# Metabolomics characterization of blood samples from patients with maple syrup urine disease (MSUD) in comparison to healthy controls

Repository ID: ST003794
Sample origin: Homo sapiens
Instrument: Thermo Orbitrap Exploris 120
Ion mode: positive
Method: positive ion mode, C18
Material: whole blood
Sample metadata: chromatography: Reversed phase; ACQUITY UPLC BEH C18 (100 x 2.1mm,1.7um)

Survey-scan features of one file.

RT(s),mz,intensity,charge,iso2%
161,394.7282,1.2e6,-,-
161,431.1554,8.7e5,-,-
161,149.0477,8.5e5,-,-
162,159.0915,1.3e7,1,-
162,132.0807,7.4e6,1,-
162,170.0599,5.8e6,-,-
162,143.0727,3.4e6,-,-
162,227.0785,2.8e6,-,-
162,160.0755,2.3e6,-,-
162,221.0916,2.2e6,-,-
162,142.0650,2.1e6,-,-
162,157.0758,1.5e6,-,-
162,84.0118,1.1e6,-,-
162,152.0386,1.0e6,-,-
162,229.1179,9.7e5,-,-
162,407.1701,9.6e5,-,-
162,409.1856,9.5e5,-,-
162,203.0812,8.6e5,-,-
162,191.0945,8.4e5,-,-
162,124.0414,8.4e5,-,-
162,189.0680,8.3e5,-,-
162,363.1603,1.6e6,3,-
162,320.5213,8.3e5,-,-
163,117.0572,7.3e6,-,-
163,83.0379,4.5e6,-,-
163,84.0954,1.7e6,-,-
163,136.0616,5.2e6,-,-
164,152.0356,3.6e6,-,-
164,335.1052,3.3e6,-,-
164,156.0304,2.4e6,-,-
164,243.0525,1.1e6,-,-
164,165.0100,3.9e6,-,-
164,201.9875,2.9e6,-,-
164,467.0614,2.0e6,-,-
164,336.0849,1.6e6,-,-
164,185.0177,1.6e6,-,-
164,288.0294,1.5e6,-,-
164,469.0585,1.3e6,-,-
164,201.0445,1.4e7,-,-
164,222.0289,6.4e6,-,-
164,202.0355,6.1e6,-,-
164,202.0978,6.1e6,-,-
164,183.0205,4.5e6,-,-
164,622.0924,4.1e6,-,-
164,104.0497,3.4e6,-,-
164,286.0321,3.1e6,-,-
164,620.0950,3.1e6,-,-
164,309.0479,3.0e6,-,-
164,156.0750,2.8e6,-,-
164,156.0034,2.6e6,-,-
164,138.0233,2.6e6,-,-
164,224.0258,2.5e6,-,-
164,89.0391,2.0e6,-,-
164,157.0360,2.0e6,-,-
164,167.0069,1.7e6,-,-
164,157.0454,1.7e6,-,-
164,303.0588,1.7e6,-,-
165,268.0215,8.7e6,1,44
165,202.0328,7.1e6,-,-
165,155.0388,6.3e6,-,-
165,203.0418,4.3e6,-,-
165,95.0494,4.1e6,-,-
165,182.0364,3.6e6,-,-
165,102.0467,3.6e6,-,-
165,125.0155,3.3e6,-,-
165,155.0256,3.2e6,-,-
165,74.0327,1.9e6,-,-
165,203.0530,1.8e6,-,-
165,311.0453,1.5e6,-,-
165,303.0539,1.5e6,-,-
165,426.2140,1.3e6,-,-
165,80.1574,1.2e6,-,-
165,348.1757,2.3e6,-,-
165,389.2020,2.1e6,-,-
165,199.3021,1.8e6,-,-
165,202.0669,1.6e6,-,-
165,80.1477,1.1e6,-,-
166,313.1306,3.4e6,-,-
166,391.1077,2.6e6,-,-
166,261.1262,2.1e6,-,-
166,192.0687,7.3e6,-,-
166,144.0654,3.4e6,-,-
166,214.0504,2.5e6,-,-
166,145.0494,1.2e6,-,-
167,102.0916,1.0e7,-,-
167,83.0860,5.0e6,-,-
167,94.5457,2.6e6,-,-
167,247.1283,1.3e6,-,-
167,115.0948,1.1e7,-,-
167,154.0359,3.5e6,-,-
167,439.2406,1.5e6,-,-
167,114.0688,1.4e6,-,-
167,280.1287,1.4e6,-,-
167,119.0492,1.4e6,-,-
167,129.1273,1.3e6,-,-
167,279.6854,1.2e6,-,-
167,127.0389,1.1e6,-,-
168,145.1221,1.4e6,-,-
168,244.6569,9.4e5,-,-
168,155.0812,9.2e5,-,-
